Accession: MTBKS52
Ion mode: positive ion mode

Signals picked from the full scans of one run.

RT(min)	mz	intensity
16.12	523.462	2.3e1
16.12	149.021	1.7e1
16.12	571.569	1.2e1
16.13	676.616	5.4e1
16.13	139.988	5.1e1
16.13	579.516	4.4e1
16.13	702.629	4.2e1
16.13	609.555	4.2e1
16.13	569.543	4.0e1
16.13	470.443	1.5e1
16.13	636.580	7.0e1
16.13	536.482	6.3e1
16.13	624.589	6.2e1
16.13	548.476	5.6e1
16.13	706.645	4.3e1
16.13	534.459	4.1e1
16.13	614.507	4.0e1
16.13	573.452	2.8e1
16.13	500.485	2.0e1
16.14	650.603	6.9e1
16.14	656.551	4.0e1
16.14	603.515	3.9e1
16.14	146.983	3.5e1
16.14	687.600	2.6e1
16.14	640.523	2.6e1
16.14	186.976	2.5e1
16.14	583.415	1.6e1
16.15	658.567	5.7e1
16.15	540.504	5.3e1
16.15	572.480	3.1e1
16.15	729.636	1.7e1
16.16	536.474	6.7e1
16.16	265.951	2.3e1
16.16	519.427	1.8e1
16.16	486.479	1.4e1
16.17	622.578	7.7e1
16.17	576.499	6.8e1
16.17	338.320	6.8e1
16.17	646.572	6.3e1
16.17	250.168	5.3e1
16.17	600.502	4.5e1
16.17	628.531	4.3e1
16.17	668.573	4.1e1
16.17	629.518	3.1e1
16.17	301.275	2.8e1
16.17	129.987	1.4e1
16.17	457.301	1.4e1
16.18	596.555	6.7e1
16.18	672.586	4.5e1
16.18	643.539	3.8e1
16.18	111.524	2.3e1
16.18	254.236	2.0e1
16.18	478.407	1.5e1
16.19	320.282	5.5e1
16.19	704.639	4.9e1
16.19	268.219	4.5e1
16.19	637.591	3.7e1
16.19	587.491	3.6e1
16.19	583.565	3.3e1
16.19	691.617	2.7e1
16.19	506.428	2.6e1
16.19	102.133	2.5e1
16.19	701.607	2.3e1
16.19	145.960	1.8e1
16.19	291.196	1.5e1
16.19	574.493	4.6e1
16.19	522.466	4.5e1
16.19	631.540	4.2e1
16.19	720.663	2.9e1
16.19	561.482	2.9e1
16.19	746.699	2.1e1
16.19	927.168	1.8e1
16.19	186.142	1.4e1
16.20	716.641	4.2e1
16.20	692.649	3.9e1
16.20	215.121	2.3e1
16.20	619.390	1.3e1
16.21	624.591	5.9e1
16.21	690.617	5.5e1
16.21	526.491	4.5e1
16.21	532.445	3.4e1
16.21	657.548	2.7e1
16.21	559.328	1.4e1
16.22	563.492	3.8e1
16.22	549.473	3.1e1
16.22	639.607	2.5e1
16.23	636.590	7.6e1
16.23	593.539	5.4e1
16.23	512.482	4.8e1
16.23	656.562	3.9e1
16.23	653.582	3.6e1
16.23	535.461	3.5e1
16.23	546.454	3.5e1
16.23	182.186	2.2e1
16.24	576.508	6.8e1
16.24	562.497	6.5e1
16.24	538.493	6.2e1
16.24	628.542	4.9e1
16.24	560.476	4.3e1
16.24	521.435	1.9e1
